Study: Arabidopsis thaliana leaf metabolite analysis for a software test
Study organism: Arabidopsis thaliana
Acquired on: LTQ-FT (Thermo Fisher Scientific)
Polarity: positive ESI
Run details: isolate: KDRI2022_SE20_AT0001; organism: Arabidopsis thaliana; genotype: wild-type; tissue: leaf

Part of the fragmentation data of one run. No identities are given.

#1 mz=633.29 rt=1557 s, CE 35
460.18/91
478.04/53
510.24/166
588.64/22
589.27/51
601.10/999
614.29/20
615.18/53

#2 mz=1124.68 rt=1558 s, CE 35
864.45/21
994.54/48
995.51/68
1037.55/25
1038.62/40
1065.61/677
1066.57/999
1095.54/23
1096.65/39
1105.64/149
1106.57/251

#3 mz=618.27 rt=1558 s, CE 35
573.22/129
574.23/999
599.98/317

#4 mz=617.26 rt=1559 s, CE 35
573.13/999
599.04/252

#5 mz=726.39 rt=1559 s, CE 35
265.22/191
287.33/215
349.26/354
367.10/615
511.20/204
516.85/200
528.82/449
529.46/225
564.39/322
610.19/182
640.20/238
645.25/440
648.06/212
653.46/289
668.58/237
673.09/733
679.19/377
682.42/751
685.86/343
690.28/450
690.99/999
708.11/364

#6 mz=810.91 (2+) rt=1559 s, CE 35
666.12/133
679.95/517
680.78/35
722.59/163
727.58/74
728.46/20
736.53/999
737.41/82
747.31/35
788.05/177
792.74/23
793.50/67
801.97/25
994.41/24
1065.48/93
1066.45/40
1164.54/156
1165.51/84
1221.50/82
1222.61/65

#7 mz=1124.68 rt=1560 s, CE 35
864.52/26
899.50/20
994.59/21
995.58/74
1038.62/45
1065.77/242
1066.64/999
1096.79/32
1105.67/41
1106.63/238

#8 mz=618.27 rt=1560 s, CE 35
287.10/20
529.33/20
531.66/24
559.15/23
573.30/352
574.29/999
599.41/115
600.21/283

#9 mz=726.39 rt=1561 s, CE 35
295.15/582
367.25/775
491.00/260
515.26/188
529.35/999
555.79/373
581.57/206
627.48/201
636.03/181
644.85/360
662.38/235
663.36/340
672.29/461
673.15/417
680.33/262
681.96/450
686.39/197
690.65/753
691.32/568
694.13/245
707.56/672
708.24/226

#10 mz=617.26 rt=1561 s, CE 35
573.11/999
599.15/261

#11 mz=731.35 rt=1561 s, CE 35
365.14/31
407.33/38
421.12/45
443.17/24
493.24/22
499.20/21
569.29/999
570.34/121
603.25/49
605.27/89
661.22/103

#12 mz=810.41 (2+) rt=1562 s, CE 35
308.21/32
666.03/134
680.06/599
722.59/124
727.47/49
736.52/999
737.47/84
747.06/39
788.08/201
793.10/75
793.95/36
801.67/41
994.40/44
1065.42/93
1066.46/42
1164.53/172
1165.51/81
1221.57/76
1222.58/36

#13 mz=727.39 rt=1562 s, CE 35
315.44/247
349.21/365
367.23/439
376.12/192
385.14/199
386.83/208
442.93/208
491.31/317
493.13/173
551.28/293
553.36/999
555.65/178
564.89/223
565.75/286
640.92/277
645.79/465
664.45/209
680.87/389
683.21/803
691.70/189
697.99/221
709.29/759

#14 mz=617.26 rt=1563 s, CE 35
287.24/21
573.10/999
599.07/219

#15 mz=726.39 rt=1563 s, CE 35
247.89/117
367.30/618
385.88/117
423.32/141
491.25/193
492.59/186
496.04/136
522.06/309
528.83/152
545.79/321
571.68/129
636.13/185
644.25/164
662.05/117
682.42/378
683.45/200
690.14/381
691.13/999
695.72/354
700.72/183
701.42/320
705.72/117

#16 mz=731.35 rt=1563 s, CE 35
365.17/44
407.34/30
421.13/29
443.29/29
493.16/27
499.36/22
569.24/999
570.27/99
603.32/53
605.25/62
661.24/102

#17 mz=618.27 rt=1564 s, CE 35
287.33/24
529.36/29
573.32/506
574.20/999
599.18/140
600.22/340

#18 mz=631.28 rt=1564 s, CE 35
299.15/42
434.05/26
448.15/21
461.23/22
464.17/139
490.22/36
507.14/21
508.09/22
586.60/59
587.23/516
595.27/36
599.10/154
613.08/999

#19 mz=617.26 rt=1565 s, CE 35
573.13/999
599.21/186

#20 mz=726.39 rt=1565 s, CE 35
268.94/209
317.04/225
349.47/260
351.05/265
449.06/235
471.11/345
491.36/185
516.31/451
528.89/412
542.26/237
609.58/427
641.30/225
645.24/781
650.26/232
670.14/211
682.00/999
683.34/218
689.98/370
695.25/383
698.28/397
708.21/458
709.28/424

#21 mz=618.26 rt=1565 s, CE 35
573.18/472
574.18/999
599.13/130
600.14/219

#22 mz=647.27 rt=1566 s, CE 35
460.14/49
479.70/26
480.31/363
506.02/21
523.98/73
603.12/805
615.21/32
629.13/999

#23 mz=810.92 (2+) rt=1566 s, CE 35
308.20/46
456.21/39
665.80/145
666.57/88
679.76/505
680.44/425
722.22/157
722.97/110
727.53/76
728.39/34
736.26/999
736.93/739
788.07/334
793.20/161
793.92/45
994.38/62
1065.41/121
1066.35/53
1164.52/272
1165.51/161
1221.48/109
1222.46/59

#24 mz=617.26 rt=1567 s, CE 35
573.11/999
599.13/188

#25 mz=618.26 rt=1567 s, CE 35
287.16/30
573.12/999
574.22/735
599.13/283
600.15/217

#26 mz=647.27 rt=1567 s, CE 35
315.13/29
460.15/43
480.11/374
506.21/31
524.04/80
584.83/35
603.20/783
615.22/34
629.20/999

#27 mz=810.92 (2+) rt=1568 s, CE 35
308.18/34
456.24/21
665.99/133
671.28/32
680.00/561
680.88/42
722.63/126
727.43/36
728.51/24
736.51/999
737.36/76
788.05/173
792.82/53
793.67/63
801.56/27
994.39/34
1065.50/83
1066.41/42
1164.50/162
1165.50/90
1221.52/68
1222.50/42

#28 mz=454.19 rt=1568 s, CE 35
213.12/42
231.09/74
316.76/242
334.93/999
419.04/83
436.30/25

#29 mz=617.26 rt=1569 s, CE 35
573.12/999
598.64/22
599.28/174

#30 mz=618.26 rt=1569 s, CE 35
573.20/999
574.24/590
599.11/232
600.22/121

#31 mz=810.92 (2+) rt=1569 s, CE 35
308.21/25
439.05/27
666.06/131
680.06/507
722.52/108
728.08/46
736.50/999
737.35/107
787.81/100
788.51/86
793.19/77
793.99/31
801.63/40
994.36/38
1065.44/84
1066.46/38
1164.54/134
1165.59/80
1221.58/65
1222.72/40

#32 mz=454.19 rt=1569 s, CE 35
213.07/45
230.42/21
231.03/77
316.77/233
335.02/999
418.93/86

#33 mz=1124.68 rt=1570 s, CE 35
864.59/21
994.81/30
995.59/56
1037.73/20
1038.64/36
1065.55/285
1066.63/999
1096.62/41
1105.72/66
1106.63/236

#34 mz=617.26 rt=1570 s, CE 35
573.12/999
599.10/201

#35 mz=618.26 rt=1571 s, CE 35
573.14/999
574.17/582
599.12/239
600.21/127

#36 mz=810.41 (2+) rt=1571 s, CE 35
308.26/50
439.06/32
456.19/49
665.82/160
666.48/89
679.77/496
680.43/394
722.51/235
727.62/99
736.27/999
736.96/860
788.18/328
792.66/56
793.46/144
801.58/72
994.43/45
1065.47/99
1066.59/63
1164.53/290
1165.55/159
1221.50/134
1222.49/57

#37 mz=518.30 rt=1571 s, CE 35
171.39/120
202.40/120
204.08/136
219.28/116
223.42/278
251.50/129
271.97/123
303.32/120
333.86/223
343.29/138
354.75/209
415.37/237
432.20/255
458.91/107
460.13/120
472.27/122
474.22/999
490.26/135
491.06/242
497.62/324
500.31/246
501.60/149

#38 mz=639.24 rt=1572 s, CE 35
206.56/75
369.31/64
374.84/68
427.23/301
429.01/87
448.26/259
489.26/74
498.21/154
508.56/91
516.21/127
551.13/209
553.01/73
577.32/86
593.38/71
595.16/999
601.20/221
603.14/64
607.17/353
607.91/86
609.21/109
620.70/178
621.33/156

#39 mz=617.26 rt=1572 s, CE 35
573.19/999
599.15/180

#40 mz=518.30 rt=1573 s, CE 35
254.31/114
282.13/125
312.26/188
320.38/321
347.37/253
379.19/368
394.92/556
401.19/206
411.20/125
431.96/504
433.39/243
446.06/593
455.12/346
456.34/359
474.41/999
475.35/598
481.99/452
487.99/293
490.05/145
500.14/212
503.05/183
518.01/257

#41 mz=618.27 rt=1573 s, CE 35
573.16/763
574.15/999
599.07/196
600.18/278

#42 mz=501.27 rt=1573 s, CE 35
209.05/25
210.97/23
216.30/25
265.21/152
321.30/752
331.24/21
339.15/999
349.61/22
350.31/23
396.96/34
413.35/62
415.33/42
439.40/31
441.21/42
454.89/50
457.09/152
465.17/25
483.18/211
492.41/23

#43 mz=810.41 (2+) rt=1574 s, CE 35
308.29/23
438.97/24
538.26/22
666.05/168
680.03/573
680.94/28
722.60/154
727.64/45
736.54/999
737.38/74
788.02/176
793.40/94
801.58/30
994.35/37
995.45/21
1065.44/83
1066.43/33
1164.50/188
1165.53/74
1221.51/68
1222.48/34

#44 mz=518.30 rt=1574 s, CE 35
361.22/277
392.19/155
401.38/113
428.39/312
458.49/159
460.32/443
468.20/587
470.34/252
472.15/208
474.47/999
488.24/155
490.12/359
491.63/106
500.12/762
501.17/100
503.22/586

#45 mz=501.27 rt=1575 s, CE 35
247.33/30
265.24/113
321.26/996
339.17/999
397.46/34
413.28/64
441.29/32
457.14/121
483.14/201

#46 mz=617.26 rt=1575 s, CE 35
573.09/999
599.07/223

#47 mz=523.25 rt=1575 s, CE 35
203.16/70
259.14/253
287.15/54
331.09/28
343.12/76
361.23/999
362.32/79
373.17/43
505.40/36

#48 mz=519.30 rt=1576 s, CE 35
179.13/114
256.50/251
270.22/999
303.32/106
348.16/154
357.23/161
388.22/178
395.80/395
433.20/157
434.32/138
446.02/184
460.63/220
463.81/236
473.21/115
474.78/574
475.41/390
476.56/140
478.09/105
497.71/120
501.02/724
502.31/206
505.28/199

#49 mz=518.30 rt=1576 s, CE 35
292.14/999
299.26/587
336.20/158
396.86/465
397.56/209
410.15/706
431.61/402
433.21/249
436.21/388
460.23/675
470.45/656
474.18/395
475.04/495
501.08/228

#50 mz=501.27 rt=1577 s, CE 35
247.29/40
265.35/98
321.26/848
338.64/79
339.24/999
415.40/23
441.36/59
457.23/37
482.68/39
483.35/209

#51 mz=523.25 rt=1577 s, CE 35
185.23/23
203.23/54
259.13/272
287.24/35
331.13/28
343.23/102
361.20/999
362.16/59
373.07/25
403.18/28
505.23/24

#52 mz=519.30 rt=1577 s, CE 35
249.05/24
267.32/30
270.19/136
270.80/31
281.30/29
304.71/32
322.21/206
340.00/55
357.31/47
381.34/31
407.33/34
420.25/72
433.10/43
441.64/74
475.21/65
476.21/34
483.21/53
484.07/129
485.44/31
500.72/193
501.34/388
502.02/999

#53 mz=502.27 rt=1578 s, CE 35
201.26/33
202.46/30
208.21/30
213.13/30
229.39/27
230.22/49
265.26/52
321.12/492
322.30/999
339.24/859
340.13/739
370.37/33
416.21/46
439.51/27
441.34/160
442.37/91
458.38/100
471.39/34
474.14/70
482.90/26
484.07/265
492.64/105

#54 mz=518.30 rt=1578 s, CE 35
158.43/364
221.05/628
308.43/209
331.24/407
338.90/97
351.02/398
358.25/161
387.90/229
402.05/123
472.14/224
473.72/235
486.05/951
493.16/587
496.16/441
500.49/999
503.58/214
504.74/839

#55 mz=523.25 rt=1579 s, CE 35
203.16/82
259.14/255
287.29/73
343.22/52
361.23/999
362.23/70
373.17/24
505.31/34

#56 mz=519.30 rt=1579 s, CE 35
232.43/65
256.74/107
270.21/768
286.90/99
322.43/153
337.63/213
338.99/368
340.04/367
357.18/66
390.35/110
407.61/161
436.70/186
460.21/74
470.60/68
472.96/51
475.13/66
482.77/79
484.24/269
492.00/101
500.05/175
501.31/594
502.01/999

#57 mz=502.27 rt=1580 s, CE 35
212.03/43
224.16/31
248.13/55
255.66/40
265.10/35
266.17/35
321.13/353
322.30/876
339.20/434
340.27/999
386.02/30
411.77/74
430.18/36
439.41/56
441.30/89
442.36/127
447.93/38
457.93/31
466.56/76
474.08/99
483.51/56
484.17/139

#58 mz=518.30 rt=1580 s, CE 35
248.23/535
264.32/610
269.25/348
290.12/548
310.10/186
323.39/321
427.63/652
445.07/745
454.85/276
459.55/316
472.06/999
474.00/522
482.64/849
486.25/997

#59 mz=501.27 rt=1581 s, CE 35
247.25/60
265.31/63
321.19/999
339.24/920
363.21/21
441.18/59
465.16/23
483.16/202
484.11/27

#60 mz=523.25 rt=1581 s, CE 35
185.12/23
203.13/75
259.10/249
287.29/51
343.22/62
361.18/999
362.21/132
373.16/28
505.20/26

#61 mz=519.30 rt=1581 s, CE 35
251.65/200
270.18/830
295.29/496
313.10/318
316.27/252
318.11/213
339.24/345
339.88/427
342.83/261
389.24/268
403.30/326
416.23/321
445.69/865
456.10/211
458.65/392
459.28/999
473.98/481
492.26/419
495.77/244
500.48/303
501.14/948
518.96/381

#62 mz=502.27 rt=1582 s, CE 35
185.00/43
189.48/47
229.54/43
247.16/124
248.39/78
265.10/51
266.23/130
321.19/511
322.26/999
335.04/106
339.51/610
340.21/977
370.47/44
411.53/35
427.28/40
428.11/50
440.21/74
441.25/154
443.14/49
457.19/56
467.17/60
484.07/419

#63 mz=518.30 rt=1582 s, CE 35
195.34/79
210.38/144
303.22/178
321.58/162
328.93/98
364.14/303
373.78/156
381.35/96
395.45/183
401.10/126
443.24/119
446.00/81
454.85/127
457.90/79
473.24/88
474.31/159
475.23/222
476.27/141
486.17/107
489.90/244
500.04/999
500.91/389
